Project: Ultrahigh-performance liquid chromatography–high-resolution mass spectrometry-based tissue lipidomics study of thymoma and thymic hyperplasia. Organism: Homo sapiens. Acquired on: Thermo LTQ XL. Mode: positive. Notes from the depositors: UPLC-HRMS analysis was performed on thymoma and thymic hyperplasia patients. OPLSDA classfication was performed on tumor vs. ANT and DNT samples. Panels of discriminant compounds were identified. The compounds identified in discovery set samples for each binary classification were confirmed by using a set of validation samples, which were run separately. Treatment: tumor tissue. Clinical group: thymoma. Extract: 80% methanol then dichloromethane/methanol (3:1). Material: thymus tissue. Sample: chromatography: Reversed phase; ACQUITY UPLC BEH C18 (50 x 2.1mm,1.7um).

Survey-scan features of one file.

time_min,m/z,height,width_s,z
7.85,834.687,2.6e4,18,-
7.85,551.303,2.3e4,7,-
7.85,304.300,1.6e4,52,-
7.85,680.541,1.4e4,12,-
7.85,708.557,1.1e4,4,-
7.85,794.552,1.1e4,14,-
7.87,658.541,6.1e4,16,1
7.87,764.573,2.5e4,19,-
7.87,747.513,1.3e4,18,-
7.88,838.622,1.0e5,20,1
7.88,1048.801,1.9e4,13,-
7.90,908.611,3.8e4,12,-
7.90,806.605,2.7e4,19,-
7.90,742.592,1.9e4,7,-
7.90,707.519,1.2e4,13,-
7.90,495.223,1.2e4,9,-
7.90,496.239,1.1e4,7,-
7.91,724.568,5.9e4,7,-
7.91,750.513,3.2e4,11,1
7.91,724.602,2.0e4,12,-
7.91,765.577,1.3e4,22,-
7.91,744.560,1.2e4,8,-
7.91,681.456,1.2e4,14,-
7.93,753.552,6.4e4,21,-
7.93,725.512,4.5e4,12,-
7.93,750.574,4.0e4,21,1
7.93,835.570,2.5e4,15,-
7.93,751.526,2.4e4,14,-
7.93,794.574,2.3e4,6,-
7.93,674.512,1.8e4,31,-
7.93,772.565,1.6e4,5,-
7.93,495.239,1.5e4,20,-
7.93,784.554,1.4e4,12,-
7.93,684.556,1.2e4,15,-
7.93,113.107,1.1e4,15,-
7.94,719.607,4.6e4,16,-
7.94,834.547,2.6e4,8,-
7.94,810.542,1.8e4,6,-
7.94,744.616,1.2e4,12,-
7.96,174.160,2.5e4,12,-
7.96,750.591,2.0e4,13,-
7.96,768.628,1.8e4,14,-
7.96,836.654,1.5e4,7,-
7.96,794.643,1.5e4,11,-
7.96,663.470,1.3e4,12,-
7.96,681.516,1.1e4,12,-
7.97,608.524,3.0e4,10,1
7.97,551.295,1.2e4,4,-
7.97,682.503,1.1e4,7,-
7.97,838.576,1.1e4,6,-
7.99,607.380,2.3e4,20,-
7.99,838.641,1.8e4,11,-
7.99,495.231,1.8e4,26,-
7.99,720.614,1.7e4,9,-
7.99,807.608,1.6e4,22,-
7.99,724.452,1.3e4,12,-
8.00,724.569,4.7e4,14,-
8.00,186.044,4.1e4,67,-
8.00,724.580,3.1e4,10,-
8.00,538.492,2.6e4,5,-
8.00,750.499,2.0e4,16,-
8.00,538.551,1.9e4,7,-
8.00,810.550,1.8e4,9,-
8.00,576.475,1.8e4,7,-
8.00,793.569,1.3e4,8,-
8.00,794.653,1.3e4,8,-
8.00,750.489,1.3e4,18,-
8.00,384.337,1.2e4,8,-
8.02,1076.030,1.1e5,5,1
8.02,583.577,9.5e4,6,1
8.02,1098.011,5.7e4,5,1
8.02,560.500,5.3e4,6,1
8.02,746.532,2.2e4,26,1
8.02,189.102,1.4e4,16,-
8.02,184.170,1.2e4,12,-
8.02,552.301,1.1e4,12,-
8.03,704.560,5.4e4,12,1
8.03,921.858,2.8e4,7,-
8.03,720.610,1.8e4,19,-
8.03,382.332,1.5e4,36,-
8.05,862.631,7.5e4,18,1
8.05,772.607,4.6e4,20,-
8.06,429.413,2.2e4,6,-
8.06,538.557,1.3e4,6,-
8.06,618.351,1.1e4,6,-
8.08,756.551,5.4e4,11,1
8.08,782.606,2.4e4,12,1
8.08,736.517,1.4e4,4,-
8.09,733.564,1.8e4,10,-
8.09,681.505,1.6e4,23,-
8.09,734.286,1.5e4,13,-
8.09,734.313,1.3e4,9,2
8.09,734.897,1.2e4,8,-
8.10,735.598,1.2e5,20,-
8.10,762.542,8.5e4,34,1
8.10,772.524,3.2e4,9,-
8.10,735.498,2.6e4,12,-
8.10,734.886,2.0e4,6,-
8.10,734.840,1.5e4,11,2
8.10,794.572,1.3e4,5,-
8.10,779.568,1.2e4,10,-
8.12,735.481,3.1e4,10,-
8.12,735.472,1.9e4,7,-
8.12,734.302,1.9e4,4,2
8.12,183.770,1.2e4,11,-
8.13,183.645,5.7e4,21,-
8.13,814.580,2.9e4,8,-
8.13,183.896,2.6e4,14,-
8.13,735.406,1.9e4,10,-
8.13,734.780,1.8e4,11,-
8.13,163.128,1.7e4,5,-
8.13,198.361,1.2e4,43,-
8.13,163.240,1.2e4,4,-
8.15,198.280,6.0e4,11,-
8.15,752.562,4.5e4,11,-
8.15,200.146,4.3e4,10,-
8.15,736.555,3.0e4,16,-
8.15,735.438,2.6e4,10,-
8.15,734.861,2.3e4,12,2
8.15,734.327,2.3e4,7,2
8.15,734.789,2.2e4,8,-
8.15,732.559,2.2e4,4,-
8.15,734.339,1.9e4,7,3
8.15,740.387,1.4e4,11,-
8.15,552.303,1.2e4,5,-
8.15,735.380,1.2e4,6,-
8.16,734.477,5.6e4,11,-
8.16,734.453,4.1e4,12,1
8.16,768.606,3.9e4,9,1
8.16,607.374,2.0e4,10,-
8.16,736.890,1.8e4,12,-
8.16,734.849,1.4e4,6,2
8.18,735.624,4.5e4,14,-
8.18,734.462,4.4e4,11,-
8.18,241.551,1.7e4,5,-
8.19,760.711,3.5e4,9,-
8.19,429.423,2.5e4,6,-
8.19,186.983,1.1e4,9,-
8.21,816.564,7.6e4,21,1
8.21,760.750,4.1e4,32,-
8.21,731.643,3.9e4,18,-
8.21,186.855,2.6e4,17,-
8.21,798.540,2.0e4,39,1
8.21,186.977,1.3e4,13,-
8.22,735.548,9.7e4,11,-
8.22,731.634,3.9e4,14,1
8.22,731.583,3.8e4,10,1
8.22,761.667,3.3e4,5,-
8.22,736.603,2.8e4,11,-
8.22,760.830,2.7e4,23,-
8.22,761.474,2.6e4,8,-
8.22,166.019,2.5e4,14,-
8.22,761.409,2.5e4,7,-
8.22,761.017,1.8e4,7,3
8.24,198.277,7.0e4,6,-
8.24,760.894,3.5e4,9,2
8.24,166.130,2.4e4,13,-
8.24,761.371,2.0e4,8,-
8.24,760.341,2.0e4,7,2
8.25,760.467,5.8e4,19,1
8.25,564.535,4.4e4,15,-
8.25,761.465,2.8e4,10,-
8.25,761.449,2.7e4,13,-
8.25,731.577,2.6e4,13,1
8.25,702.535,2.4e4,16,-
8.25,761.734,2.4e4,24,-
8.25,763.031,2.3e4,26,-
8.25,169.021,2.3e4,15,-
8.25,760.317,2.2e4,13,1
8.25,198.358,1.2e4,3,-
8.25,338.331,1.1e4,8,-
8.25,730.539,1.1e4,10,-
8.27,200.145,4.7e4,8,-
8.27,760.927,2.6e4,17,2
8.27,760.887,2.5e4,15,3
8.27,760.953,2.5e4,12,3
8.27,190.274,2.3e4,23,-
8.27,618.360,1.7e4,11,-
8.27,761.244,1.6e4,10,-
8.27,241.548,1.4e4,4,-
8.27,761.056,1.3e4,6,-
8.27,770.561,1.1e4,6,-
8.28,190.149,7.9e4,35,-
8.28,190.400,3.6e4,34,-
8.28,168.910,2.8e4,10,-
8.28,966.184,2.5e4,11,-
8.28,551.308,2.2e4,18,-
8.28,760.977,2.2e4,8,3
8.28,819.572,2.0e4,17,-
8.28,760.237,1.9e4,11,-
8.28,760.214,1.7e4,7,-
8.28,906.619,1.5e4,13,-
8.28,763.335,1.4e4,4,-
8.28,771.575,1.4e4,6,-
8.29,760.331,2.7e4,16,2
8.29,760.986,1.7e4,9,3
8.29,876.552,1.5e4,25,-
8.31,760.519,1.2e5,15,1
8.31,760.688,7.2e4,24,1
8.31,760.441,4.4e4,21,1
